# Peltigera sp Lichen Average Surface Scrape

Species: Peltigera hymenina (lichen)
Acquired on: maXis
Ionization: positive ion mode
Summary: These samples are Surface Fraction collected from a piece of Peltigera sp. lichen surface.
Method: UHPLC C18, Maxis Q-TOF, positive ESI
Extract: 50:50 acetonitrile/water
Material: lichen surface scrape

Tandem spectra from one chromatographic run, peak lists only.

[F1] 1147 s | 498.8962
497.309 = 9
496.296 = 8
495.328 = 8
459.441 = 7
458.115 = 7
455.306 = 14
432.964 = 7
431.908 = 7
430.912 = 17
393.237 = 7
362.926 = 14
321.259 = 8
294.937 = 10
228.950 = 7
227.950 = 9
226.949 = 100
208.226 = 7
158.966 = 18

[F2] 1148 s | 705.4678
705.475 = 100
702.641 = 9
701.531 = 9
689.630 = 9
566.880 = 11
498.890 = 20
497.255 = 9
430.916 = 38
410.192 = 9
301.224 = 10
280.771 = 9
263.170 = 10
228.970 = 9
226.950 = 25
218.942 = 9
197.971 = 8
159.968 = 8
158.966 = 20

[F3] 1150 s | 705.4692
705.475 = 100
702.968 = 9
687.626 = 11
573.151 = 8
566.877 = 7
526.904 = 7
501.844 = 8
498.899 = 15
444.862 = 7
431.919 = 9
430.917 = 20
362.924 = 14
311.211 = 10
301.240 = 8
298.926 = 7
226.951 = 41
215.879 = 7
158.964 = 21

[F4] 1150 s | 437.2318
437.236 = 100
435.307 = 14
422.383 = 10
371.160 = 22
368.937 = 9
358.354 = 12
357.350 = 24
320.863 = 9
301.222 = 9
299.253 = 12
279.893 = 10
252.732 = 9
227.090 = 10
226.991 = 9
226.952 = 11
194.049 = 9
188.992 = 9
156.980 = 9

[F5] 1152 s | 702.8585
701.335 = 27
685.658 = 45
668.737 = 20
634.879 = 26
607.875 = 20
567.892 = 20
566.888 = 42
432.921 = 22
430.912 = 100
295.940 = 19
294.936 = 30
283.813 = 24
262.131 = 21
227.954 = 24
226.951 = 93
216.987 = 21
186.127 = 22
158.964 = 88

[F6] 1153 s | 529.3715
529.371 = 100
527.305 = 10
517.208 = 8
487.423 = 9
483.371 = 8
463.197 = 18
462.998 = 8
448.986 = 9
442.427 = 8
395.217 = 14
348.898 = 9
331.176 = 8
328.844 = 7
326.959 = 8
319.184 = 7
226.952 = 14
195.001 = 9
158.961 = 8

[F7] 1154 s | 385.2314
385.235 = 100
383.304 = 20
383.277 = 23
371.210 = 11
368.248 = 10
363.178 = 8
361.046 = 8
343.206 = 9
327.228 = 10
325.315 = 8
305.154 = 10
289.019 = 9
280.768 = 7
195.807 = 7
184.055 = 8
181.949 = 9
172.185 = 8
129.988 = 9

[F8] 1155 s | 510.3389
510.340 = 100
508.545 = 16
508.467 = 12
508.323 = 7
508.247 = 7
489.475 = 7
445.944 = 7
443.294 = 14
441.297 = 20
441.195 = 7
408.159 = 9
385.322 = 7
362.939 = 7
358.034 = 7
333.279 = 8
327.221 = 9
305.165 = 9
232.981 = 7

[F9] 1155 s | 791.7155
791.724 = 100
789.487 = 3
764.873 = 3
737.009 = 3
665.033 = 3
651.578 = 3
512.420 = 3
469.322 = 4
454.878 = 3
401.925 = 3
368.951 = 3
350.941 = 3
309.058 = 3
270.974 = 3
257.123 = 3
226.950 = 10
217.100 = 4
173.080 = 3

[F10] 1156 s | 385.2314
385.235 = 100
383.271 = 30
383.207 = 5
377.344 = 6
356.124 = 6
287.121 = 7
270.846 = 7
268.138 = 7
248.965 = 6
174.986 = 7
165.050 = 7

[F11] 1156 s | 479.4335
479.439 = 100
477.339 = 13
472.968 = 9
462.430 = 31
461.427 = 73
442.297 = 19
441.295 = 25
421.362 = 23
345.078 = 10
343.236 = 9
322.325 = 18
321.327 = 30
319.320 = 10
205.051 = 11
197.974 = 9
191.784 = 10
141.899 = 9
125.109 = 23

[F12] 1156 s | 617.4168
617.422 = 100
615.559 = 9
615.413 = 7
614.384 = 9
614.337 = 8
613.898 = 7
585.413 = 7
582.820 = 9
577.336 = 7
571.417 = 7
549.521 = 7
345.171 = 8
254.307 = 9
217.108 = 9
186.126 = 8
173.079 = 8
165.063 = 7
93.087 = 7

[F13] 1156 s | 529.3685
529.370 = 100
527.322 = 10
526.815 = 15
525.241 = 9
508.499 = 8
490.665 = 8
489.090 = 9
485.775 = 9
463.352 = 9
463.197 = 14
379.912 = 10
327.221 = 9
319.174 = 15
293.206 = 10
262.297 = 8
226.947 = 14
171.143 = 10
158.963 = 8

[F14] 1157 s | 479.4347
479.437 = 100
477.678 = 8
477.317 = 9
462.427 = 30
461.425 = 46
442.306 = 8
441.290 = 17
421.356 = 29
403.410 = 8
388.374 = 8
371.154 = 8
322.366 = 8
321.332 = 10
307.727 = 8
296.985 = 8
244.212 = 8
220.838 = 9
103.062 = 9

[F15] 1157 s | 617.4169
617.422 = 100
615.561 = 15
615.457 = 6
615.386 = 6
614.542 = 13
614.423 = 7
614.384 = 7
571.428 = 8
463.234 = 6
462.206 = 6
420.138 = 6
281.243 = 6
273.181 = 6
264.239 = 6
243.947 = 5
217.108 = 8
112.041 = 5
87.999 = 6

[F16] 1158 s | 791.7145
791.720 = 100
789.646 = 3
789.381 = 5
775.720 = 3
734.641 = 2
725.440 = 3
638.552 = 2
617.574 = 2
598.863 = 3
516.873 = 3
494.040 = 2
492.900 = 3
469.301 = 3
427.282 = 2
381.318 = 3
294.941 = 3
226.950 = 9
166.147 = 3

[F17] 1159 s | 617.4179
617.423 = 100
615.452 = 7
614.870 = 7
614.385 = 9
571.429 = 7
527.182 = 8
479.358 = 10
447.898 = 7
421.256 = 7
399.167 = 8
397.316 = 8
338.958 = 7
276.944 = 7
189.131 = 7
184.883 = 7
175.029 = 7
173.080 = 12
107.966 = 7

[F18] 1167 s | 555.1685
555.170 = 100
553.454 = 18
552.542 = 11
548.376 = 9
522.464 = 10
472.300 = 9
442.411 = 9
419.150 = 12
416.195 = 9
367.785 = 9
360.319 = 9
329.264 = 12
271.271 = 10
265.977 = 11
226.959 = 11
221.964 = 10
175.033 = 10
157.043 = 10

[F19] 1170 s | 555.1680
555.175 = 100
553.460 = 12
552.516 = 8
552.461 = 8
469.703 = 7
362.927 = 8
355.093 = 7
327.197 = 7
316.266 = 7
310.846 = 7
301.194 = 7
282.945 = 7
226.947 = 14
217.113 = 8
184.977 = 7
158.963 = 7
144.077 = 9
136.115 = 7

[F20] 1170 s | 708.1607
708.170 = 100
706.480 = 49
706.140 = 36
705.661 = 37
705.472 = 23
704.420 = 26
702.859 = 25
673.469 = 26
631.341 = 25
568.961 = 24
547.518 = 24
509.434 = 28
430.906 = 45
362.922 = 24
341.223 = 30
226.952 = 66
200.952 = 30
160.110 = 24

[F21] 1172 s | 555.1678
555.171 = 100
553.462 = 12
552.462 = 5
551.470 = 6
479.767 = 6
435.205 = 4
433.314 = 4
410.387 = 4
388.107 = 4
385.195 = 4
361.883 = 7
350.807 = 4
334.874 = 4
282.248 = 5
253.131 = 4
226.950 = 6
226.909 = 6
200.960 = 4

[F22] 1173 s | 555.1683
555.176 = 100
553.450 = 17
552.397 = 9
551.714 = 7
513.365 = 7
455.313 = 8
370.114 = 8
274.100 = 8
271.162 = 7
270.988 = 8
265.961 = 8
242.923 = 7
226.954 = 7
220.953 = 7
217.112 = 8
209.036 = 7
193.022 = 7
170.049 = 7

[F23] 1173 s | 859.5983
857.673 = 11
857.196 = 8
856.697 = 8
855.151 = 8
613.467 = 8
590.957 = 8
566.901 = 12
461.334 = 9
443.301 = 15
442.377 = 12
442.300 = 51
441.300 = 100
424.314 = 8
316.164 = 9
300.964 = 11
265.967 = 8
226.953 = 23
129.991 = 8

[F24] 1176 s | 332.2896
332.292 = 100
330.187 = 8
329.225 = 8
328.760 = 8
317.742 = 6
313.055 = 7
277.257 = 6
266.998 = 7
265.959 = 6
261.124 = 7
230.010 = 9
226.956 = 6
197.973 = 5
129.985 = 7
114.089 = 7
100.869 = 9

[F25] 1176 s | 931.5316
931.540 = 100
929.793 = 13
929.172 = 17
658.126 = 12
619.513 = 10
474.952 = 11
465.212 = 10
430.911 = 13
420.854 = 10
383.235 = 10
362.926 = 14
336.915 = 12
328.983 = 10
318.747 = 11
226.951 = 26
190.153 = 10
140.072 = 10
128.890 = 11

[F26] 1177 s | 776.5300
776.534 = 100
773.731 = 31
771.994 = 23
732.955 = 28
523.321 = 30
521.317 = 26
496.299 = 29
495.294 = 56
469.287 = 35
469.213 = 23
447.525 = 22
430.913 = 42
332.324 = 25
243.078 = 26
226.950 = 53
203.054 = 29
197.975 = 23
175.951 = 25

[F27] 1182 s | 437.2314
435.238 = 50
434.223 = 40
371.163 = 100
369.057 = 40
357.357 = 87
353.277 = 43
347.272 = 38
344.164 = 48
339.373 = 40
306.298 = 40
301.302 = 38
230.199 = 36
229.994 = 44
184.891 = 45
148.017 = 52
139.069 = 42
132.990 = 42
99.059 = 40

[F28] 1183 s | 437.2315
435.335 = 44
421.364 = 47
414.418 = 51
413.462 = 54
380.380 = 46
372.183 = 46
371.170 = 100
369.072 = 44
348.171 = 47
317.121 = 45
315.159 = 43
301.113 = 46
300.964 = 48
280.984 = 67
183.161 = 52
150.037 = 44
145.011 = 52
115.095 = 45

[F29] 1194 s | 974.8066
906.854 = 16
839.868 = 12
839.334 = 12
838.817 = 15
775.537 = 19
770.854 = 22
702.855 = 19
634.876 = 18
566.892 = 24
559.507 = 12
498.906 = 14
441.283 = 18
430.909 = 36
420.884 = 12
362.927 = 30
294.939 = 26
226.951 = 100
158.962 = 25

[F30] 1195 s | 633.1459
633.151 = 100
631.584 = 2
631.447 = 5
631.177 = 2
631.080 = 2
630.070 = 2
616.821 = 2
499.892 = 2
498.905 = 4
430.911 = 13
372.099 = 2
362.927 = 14
230.941 = 2
226.951 = 17
185.898 = 2
181.089 = 2
159.966 = 2
158.964 = 12

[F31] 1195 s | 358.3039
358.309 = 100
356.368 = 6
356.285 = 6
340.358 = 6
338.345 = 6
336.331 = 6
267.216 = 6
197.216 = 5
169.177 = 6

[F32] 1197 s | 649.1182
649.125 = 100
647.545 = 7
647.431 = 15
640.396 = 7
602.133 = 7
573.353 = 7
474.292 = 7
430.914 = 8
404.931 = 6
381.304 = 6
375.172 = 9
311.939 = 7
283.981 = 8
252.866 = 7
243.949 = 6
226.954 = 12
125.889 = 7
61.949 = 8

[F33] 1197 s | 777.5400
775.531 = 100
775.022 = 12
640.479 = 14
634.808 = 12
521.308 = 13
497.309 = 31
496.316 = 13
495.299 = 23
446.809 = 12
441.299 = 28
421.322 = 11
338.279 = 15
329.253 = 12
316.164 = 12
301.213 = 18
265.965 = 13
226.954 = 38
90.928 = 12

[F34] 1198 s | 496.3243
496.327 = 23
494.406 = 9
493.367 = 15
426.134 = 8
363.931 = 9
362.927 = 40
359.282 = 8
358.943 = 8
357.022 = 8
331.944 = 8
310.880 = 9
294.934 = 13
251.120 = 9
226.951 = 100
219.060 = 10
207.074 = 8
181.864 = 8
158.964 = 40

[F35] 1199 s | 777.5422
777.541 = 100
775.593 = 10
775.531 = 21
770.852 = 10
522.309 = 22
521.305 = 11
497.301 = 17
447.789 = 9
437.187 = 11
430.910 = 18
362.919 = 14
354.902 = 11
310.913 = 9
294.932 = 11
265.965 = 13
242.921 = 10
226.949 = 43
158.961 = 12

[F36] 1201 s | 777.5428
777.539 = 100
775.537 = 44
698.634 = 10
524.356 = 10
521.304 = 27
499.307 = 10
497.306 = 28
442.300 = 11
388.942 = 9
371.145 = 10
366.897 = 10
362.920 = 18
281.934 = 9
265.881 = 10
242.926 = 13
241.074 = 9
226.950 = 37
158.963 = 14

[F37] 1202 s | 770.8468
703.873 = 8
702.854 = 16
665.900 = 7
634.875 = 22
566.883 = 36
499.898 = 11
498.899 = 46
465.239 = 7
430.915 = 31
362.925 = 22
294.929 = 9
227.949 = 11
226.950 = 100
213.990 = 6
200.951 = 7
158.965 = 19
129.980 = 7
101.057 = 7

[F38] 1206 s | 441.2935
441.300 = 100
439.363 = 6
439.279 = 6
438.304 = 4
438.240 = 12
422.360 = 5
421.361 = 4
411.982 = 4
399.263 = 4
382.369 = 4
372.175 = 3
371.159 = 6
306.894 = 11
266.245 = 4
260.892 = 4
248.250 = 4
226.950 = 6
158.962 = 7

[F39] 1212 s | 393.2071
393.210 = 100
390.250 = 3
385.812 = 3
379.334 = 3
359.788 = 3
353.773 = 3
338.232 = 5
334.243 = 3
329.201 = 3
313.162 = 3
272.208 = 3
268.167 = 3
266.157 = 3
251.025 = 3
250.935 = 4
236.925 = 3
202.857 = 3
199.136 = 3

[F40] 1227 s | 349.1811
349.183 = 100
313.884 = 10
311.849 = 11
310.848 = 9
305.875 = 10
301.871 = 9
298.038 = 10
294.906 = 12
293.888 = 11
284.056 = 10
281.874 = 11
266.826 = 9
195.003 = 9
193.896 = 9
186.923 = 9
150.033 = 10
143.864 = 8
141.035 = 9

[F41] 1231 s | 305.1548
305.158 = 100
280.865 = 12
265.904 = 7
265.867 = 8
263.905 = 9
262.857 = 7
258.879 = 11
255.876 = 7
253.870 = 7
251.874 = 7
235.866 = 13
219.905 = 7
208.886 = 9
190.878 = 7
181.016 = 7
180.889 = 11
178.872 = 8
174.879 = 12
